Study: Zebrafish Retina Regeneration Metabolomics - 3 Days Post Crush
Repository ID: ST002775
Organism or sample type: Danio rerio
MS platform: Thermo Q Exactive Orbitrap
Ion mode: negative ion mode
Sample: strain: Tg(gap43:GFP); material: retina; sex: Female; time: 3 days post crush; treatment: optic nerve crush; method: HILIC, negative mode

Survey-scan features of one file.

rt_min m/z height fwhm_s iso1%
1.23 155.001 4.3e6 22 -
1.27 136.891 6.9e5 22 -
1.28 183.934 1.1e6 39 -
1.30 117.928 6.7e6 10 -
1.32 116.928 6.0e7 7 -
1.34 155.001 4.5e6 5 -
1.35 114.933 3.2e6 24 -
1.35 143.107 1.9e6 21 -
1.35 99.925 9.4e5 8 -
1.37 116.928 6.5e7 25 -
1.37 117.928 7.3e6 9 -
1.37 134.046 4.0e5 34 -
1.37 147.092 3.6e5 178 -
1.41 158.938 6.1e7 5 -
1.41 116.927 5.7e7 4 -
1.41 114.016 1.3e6 7 4
1.44 155.001 4.6e6 5 -
1.46 99.925 1.0e6 9 -
1.46 136.891 7.4e5 22 -
1.46 133.076 4.1e5 116 -
1.48 117.928 7.0e6 8 -
1.53 155.001 4.7e6 5 -
1.60 155.001 4.7e6 4 -
1.60 132.922 8.3e5 4 -
1.63 117.928 6.0e6 4 -
1.69 155.001 5.3e6 5 -
1.70 183.934 1.1e6 9 -
1.72 138.019 3.2e5 27 -
1.74 116.928 6.7e7 8 -
1.74 136.891 7.8e5 12 -
1.74 175.124 2.7e5 188 -
1.83 130.956 4.4e5 19 -
1.86 158.938 6.8e7 14 -
1.86 84.008 1.7e6 79 -
1.86 99.925 1.0e6 25 -
1.88 116.928 6.6e7 14 -
1.88 101.023 3.0e5 14 -
1.93 159.939 8.3e6 22 -
1.93 117.928 7.9e6 20 -
1.95 84.008 1.8e6 22 -
1.95 136.891 7.7e5 13 -
1.95 288.998 3.9e5 174 -
1.95 82.029 3.1e5 16 -
1.96 117.928 7.8e6 4 -
1.96 286.000 2.8e5 163 -
2.00 134.046 4.1e5 10 -
2.02 155.001 5.6e6 20 -
2.02 80.916 3.5e5 54 -
2.03 158.938 7.3e7 7 -
2.03 116.928 7.0e7 6 -
2.05 183.934 1.3e6 25 -
2.09 130.956 4.9e5 12 -
2.10 136.891 7.8e5 5 -
2.10 129.055 5.4e5 19 -
2.10 134.046 3.8e5 9 -
2.10 138.019 3.2e5 9 -
2.12 117.928 7.9e6 4 -
2.14 158.938 7.7e7 6 -
2.19 117.928 8.3e6 12 -
2.19 155.001 5.9e6 13 -
2.19 101.023 3.3e5 4 -
2.21 116.928 7.4e7 5 0
2.21 99.925 1.1e6 18 -
2.21 136.891 9.4e5 5 -
2.26 116.927 6.7e7 4 0
2.28 82.029 3.1e5 89 -
2.30 158.938 8.2e7 15 2
2.30 287.995 5.0e6 177 -
2.30 156.944 4.2e6 20 -
2.30 129.055 5.2e5 16 -
2.31 116.928 7.1e7 4 0
2.31 159.939 9.1e6 24 -
2.35 288.995 5.3e5 169 -
2.35 130.956 4.9e5 17 -
2.35 259.865 4.0e5 87 -
2.37 117.928 8.8e6 10 -
2.37 118.926 2.3e6 48 -
2.37 132.922 1.2e6 9 -
2.38 158.942 4.6e5 52 -
2.40 99.925 1.2e6 36 -
2.42 155.001 6.5e6 12 -
2.42 132.923 1.2e6 14 -
2.44 158.938 7.7e7 27 -
2.44 116.928 7.7e7 13 -
2.44 117.928 8.7e6 6 -
2.44 114.933 4.0e6 88 -
2.45 258.865 1.5e6 79 -
2.45 129.055 5.2e5 9 -
2.45 298.857 3.5e5 72 -
2.51 340.868 2.8e5 46 -
2.52 155.001 6.6e6 6 -
2.54 121.029 2.2e6 10 -
2.54 183.934 1.7e6 20 -
2.54 116.930 4.6e5 14 -
2.58 116.928 7.4e7 20 -
2.58 117.928 8.4e6 8 -
2.58 160.937 1.8e6 28 -
2.58 84.008 1.8e6 84 -
2.59 116.927 7.0e7 4 -
2.61 132.923 1.2e6 13 -
2.61 232.940 5.2e5 202 -
2.61 135.894 4.9e5 23 -
2.61 285.888 3.8e5 173 -
2.63 117.928 7.9e6 18 -
2.63 156.944 3.1e6 10 -
2.63 129.055 5.4e5 8 -
2.65 174.934 1.5e6 111 3
2.65 417.323 7.4e5 160 25
2.65 200.859 3.1e5 69 -
2.66 155.001 6.9e6 15 -
2.71 158.942 2.9e5 7 -
2.73 141.016 5.5e6 122 -
2.73 256.847 1.0e6 111 -
2.73 218.852 2.7e5 87 -
2.75 216.854 4.9e6 90 -
2.75 183.934 1.9e6 66 -
2.75 214.859 5.1e5 95 -
2.75 129.055 4.9e5 121 -
2.75 316.780 3.8e5 52 -
2.75 180.842 2.5e5 44 -
2.77 217.854 1.2e6 83 -
2.77 178.844 3.2e5 42 -
2.77 234.820 2.7e5 47 -
2.78 257.847 2.6e5 84 -
2.84 132.923 9.8e5 7 -
2.85 119.034 4.1e6 69 -
2.85 130.956 5.2e5 37 -
2.89 117.928 6.7e6 7 -
2.91 116.928 6.2e7 9 -
2.91 158.938 4.0e7 14 -
2.91 159.939 4.9e6 17 -
2.91 99.925 7.6e5 6 -
2.91 91.029 3.1e5 147 -
2.92 134.894 6.9e6 38 -
2.92 135.894 8.3e5 16 -
2.92 132.899 3.8e5 54 -
2.94 119.034 4.0e6 8 -
2.99 155.001 5.6e6 9 -
3.01 174.887 9.2e5 146 -
3.01 97.040 4.2e5 144 -
3.03 116.928 5.7e7 4 -
3.13 116.928 5.8e7 13 -
3.13 158.938 2.8e7 28 -
3.13 155.001 5.5e6 4 -
3.13 119.034 4.2e6 16 -
3.15 135.894 6.4e5 5 -
3.17 116.928 5.3e7 10 -
3.19 155.001 5.4e6 5 -
3.29 116.928 5.4e7 9 -
3.33 119.034 4.2e6 7 -
3.33 136.891 2.3e6 42 -
3.33 135.894 7.7e5 12 -
3.33 294.832 3.2e5 71 29
3.33 137.891 2.7e5 112 -
3.36 116.928 5.1e7 4 -
3.41 116.928 5.3e7 8 -
3.41 119.034 4.2e6 5 -
3.41 135.894 6.2e5 4 -
3.41 132.867 5.3e5 15 -
3.45 117.928 5.7e6 7 -
3.48 116.928 5.2e7 17 0
3.50 117.928 6.0e6 24 -
3.50 99.925 4.1e5 16 -
3.52 130.956 6.3e5 35 -
3.57 132.867 7.0e5 9 -
3.60 143.107 1.9e6 189 -
3.62 158.938 1.6e7 23 -
3.67 155.001 6.0e6 7 -
3.73 132.867 6.7e5 9 -
3.76 116.928 5.0e7 4 -
3.76 167.836 3.6e5 69 -
3.76 169.833 2.7e5 45 -
3.78 155.001 6.3e6 8 -
3.78 135.894 7.6e5 19 -
3.78 160.935 5.7e5 114 -
3.78 99.925 3.7e5 45 -
3.80 101.060 1.6e6 14 -
3.83 116.928 5.0e7 8 -
3.85 101.023 2.8e5 76 -
3.88 155.001 6.3e6 4 -
3.88 117.928 5.4e6 10 -
3.90 119.034 4.3e6 16 -
3.90 114.933 2.5e6 39 -
3.90 134.864 4.9e5 81 -
3.90 132.953 3.3e5 12 -
3.94 116.928 4.7e7 4 0
3.95 130.956 8.2e5 53 -
4.01 116.928 5.0e7 6 0
4.01 155.001 6.5e6 6 -
4.01 117.928 5.6e6 3 -
4.01 101.060 1.6e6 26 -
4.01 135.894 6.7e5 9 7
4.01 129.091 4.3e5 135 -
4.02 119.034 4.4e6 15 -
4.09 155.001 6.5e6 5 -
4.11 116.928 4.8e7 8 0
4.11 132.953 3.2e5 5 -
4.11 211.929 3.1e5 39 -
4.16 132.867 7.0e5 5 -
4.18 117.928 5.4e6 6 -
4.18 134.865 3.0e5 45 -
4.20 132.953 3.1e5 9 -
4.23 132.867 7.1e5 9 -
4.23 164.839 4.9e5 46 -
4.25 116.928 4.8e7 10 -
4.25 135.894 6.1e5 13 -
4.29 116.927 4.7e7 4 -
4.30 133.013 1.5e6 7 -
4.32 155.001 6.8e6 20 -
4.32 119.034 4.4e6 9 -
4.32 162.842 5.2e5 45 -
4.34 165.837 2.5e6 37 -
4.34 163.840 2.5e6 37 -
4.34 167.834 8.1e5 35 -
4.41 116.928 4.7e7 8 0
4.41 158.938 8.7e6 4 -
4.41 173.004 3.7e5 59 -
4.41 190.859 2.7e5 29 -
4.44 141.016 5.5e6 4 -
4.44 310.903 1.2e6 46 -
4.44 292.892 5.3e5 35 -
4.44 292.947 2.9e5 46 -
4.44 311.902 2.6e5 43 -
4.44 116.930 2.6e5 6 -
4.46 119.034 4.4e6 6 -
4.46 232.925 1.7e6 46 -
4.46 233.924 2.8e5 44 -
4.49 208.934 4.2e6 23 -
4.49 286.913 1.7e6 14 -
4.49 210.932 1.7e6 25 -
4.49 209.934 4.3e5 21 -
4.51 155.001 9.1e6 12 -
4.51 119.016 1.6e6 10 4
4.51 179.038 1.4e6 7 6
4.51 156.001 5.0e5 172 -
4.51 140.985 4.5e5 14 -
4.51 156.998 3.1e5 10 -
4.51 101.023 2.7e5 20 -
4.53 288.910 7.0e5 14 -
4.55 133.013 1.1e6 8 -
4.55 84.008 1.1e6 15 3
4.55 368.872 4.7e5 14 -
4.55 364.890 3.9e5 14 23
4.58 101.060 1.6e6 15 -
4.60 257.975 7.1e5 15 -
4.60 173.957 3.6e5 14 -
4.62 154.062 4.0e5 66 -
4.63 335.952 2.7e5 14 16
4.65 141.016 6.0e6 13 -
4.65 158.938 5.8e6 4 -
4.65 370.869 3.7e5 17 -
4.65 314.931 3.5e5 13 -
4.65 313.932 2.7e5 13 -
4.67 101.060 1.5e6 7 -
4.70 158.938 1.1e7 3 -
4.70 202.987 3.0e5 5 -
4.72 141.016 7.9e6 15 -
4.72 123.901 2.9e5 23 -
4.74 134.894 1.1e6 8 -
4.77 117.928 3.5e6 21 -
4.77 136.107 5.4e5 51 -
4.79 116.928 3.1e7 13 0
4.79 158.938 1.4e7 15 -
4.79 234.976 5.1e6 21 6
4.79 235.974 3.4e6 18 2
4.79 160.937 3.7e5 18 -
4.79 238.969 2.8e5 17 -
4.79 99.925 2.8e5 12 -
4.81 271.941 4.2e5 20 -
4.83 119.034 4.9e6 6 -
4.83 288.899 3.6e5 46 -
4.83 289.897 2.9e5 50 -
4.86 117.928 3.5e6 5 -
4.88 136.107 5.9e5 4 -
4.90 119.034 5.0e6 28 -
4.91 116.928 2.9e7 8 -
4.91 141.016 5.3e6 9 -
4.93 89.023 3.1e6 15 -
4.95 116.928 3.0e7 15 -
4.95 136.107 5.8e5 4 -
4.98 156.990 6.0e5 45 -
5.00 174.954 2.7e5 18 -
5.02 136.107 6.2e5 4 -
5.05 141.016 5.6e6 6 -
5.11 116.928 2.8e7 7 -
5.11 103.039 2.6e5 5 -
5.12 174.954 3.0e5 7 -
5.14 101.060 4.2e5 5 -
5.14 290.894 4.0e5 63 -
5.16 154.947 3.8e5 19 -
5.19 116.928 2.6e7 6 -
5.23 116.928 2.9e7 8 -
5.23 286.913 6.2e5 38 -
5.23 101.060 3.9e5 10 -
5.24 136.107 7.1e5 28 -
5.24 292.947 3.1e5 38 -
5.24 103.039 2.9e5 9 -
5.24 288.910 2.8e5 37 -
5.26 232.925 2.3e6 37 -
5.26 292.892 3.6e5 36 -
5.28 310.903 8.3e5 35 -
5.28 154.947 4.4e5 13 -
5.30 217.003 3.0e6 52 7
5.31 215.010 6.5e5 46 -
5.31 313.932 6.3e5 34 -
5.31 350.861 5.7e5 41 -
5.31 137.024 2.6e5 59 -
5.31 368.872 2.6e5 39 27
5.33 194.906 1.0e7 50 -
5.33 158.938 8.8e6 15 -
5.33 117.928 3.7e6 8 -
5.33 272.884 2.5e6 46 -
5.33 195.906 1.4e6 50 -
5.33 235.954 1.2e6 36 -
5.33 192.911 5.0e5 49 -
5.33 273.884 4.8e5 46 10
5.35 116.928 3.2e7 5 -
5.35 118.926 9.3e5 46 -
5.35 240.871 5.5e5 13 -
5.35 238.870 3.8e5 14 -
5.35 237.871 3.4e5 12 -
5.37 117.928 3.6e6 14 -
5.38 116.928 3.1e7 5 -
5.38 141.016 1.6e7 7 -
5.38 89.023 6.6e6 6 3
5.40 103.039 3.4e5 12 -
5.42 119.034 4.8e6 7 -
5.44 89.023 7.1e6 3 3
5.44 129.055 7.1e5 146 -
5.44 234.872 3.1e5 14 -
5.44 127.014 2.6e5 53 -
5.45 141.016 4.2e7 4 -
5.45 75.008 7.7e5 48 4
5.45 101.023 7.0e5 49 5
5.45 317.977 5.5e5 18 9
5.45 299.007 4.2e5 27 7
5.47 89.023 6.3e6 9 -
5.47 316.979 4.0e5 17 10
5.47 101.980 2.7e5 4 -
5.49 158.938 8.7e6 8 -
5.51 119.034 5.2e6 18 -
5.51 236.953 1.5e6 14 3
5.52 124.006 5.4e5 6 -
5.52 201.906 4.2e5 9 -
5.54 116.928 2.7e7 5 0
5.54 146.965 6.5e6 12 -
5.54 131.034 1.2e6 4 -
5.54 136.107 6.9e5 16 -
5.56 174.002 2.6e5 9 -
5.58 141.016 1.1e8 8 -
5.61 116.928 1.2e7 5 -
5.63 143.991 1.4e6 9 -
5.63 209.004 3.9e5 9 -
5.63 373.011 2.7e5 7 -
5.65 141.016 1.1e8 9 0
5.65 223.020 6.2e6 9 7
5.65 127.000 5.2e6 13 3
5.65 142.019 4.4e6 14 1
5.65 305.024 3.3e6 8 9
5.65 387.027 1.6e6 8 11
5.65 469.030 7.3e5 7 14
5.65 551.034 4.5e5 6 13
5.65 291.008 3.3e5 8 10
5.72 101.980 7.2e5 10 -
5.72 119.946 6.0e5 12 -
5.73 201.906 2.6e5 18 -
5.75 158.938 4.0e6 13 -
5.77 254.961 4.5e5 125 -
5.79 236.953 1.3e6 22 3
5.80 117.018 3.4e5 5 -
5.84 201.997 1.7e6 4 -
5.84 99.008 3.1e5 5 -
5.86 117.018 1.2e7 4 9
5.86 155.001 4.3e6 10 -
5.86 136.107 4.4e5 14 -
5.91 145.050 1.2e6 5 7
5.91 133.013 3.0e5 13 -
5.93 154.947 4.6e5 4 -
5.94 116.928 2.0e7 19 -
5.94 101.060 1.0e6 27 -
5.96 155.001 4.4e6 4 -
6.01 158.938 3.6e6 80 -
6.03 377.086 4.5e6 6 14
6.03 404.105 3.0e6 6 15
6.03 459.046 1.5e6 5 12
6.03 426.126 1.1e6 6 16
6.05 401.131 4.6e6 5 17
6.05 341.110 4.5e6 6 13
6.05 483.134 5.9e5 5 17
6.06 131.034 2.4e6 4 5
6.06 136.107 4.0e5 15 -
6.08 116.928 2.0e7 4 -
6.12 133.013 3.6e5 13 -
6.15 116.928 2.0e7 8 -
6.15 141.016 1.9e7 15 -
6.17 101.023 3.2e5 5 -
6.19 101.060 1.1e6 19 -
6.20 155.001 5.0e6 15 -
6.22 101.023 3.1e5 7 -
6.27 155.001 5.1e6 5 -
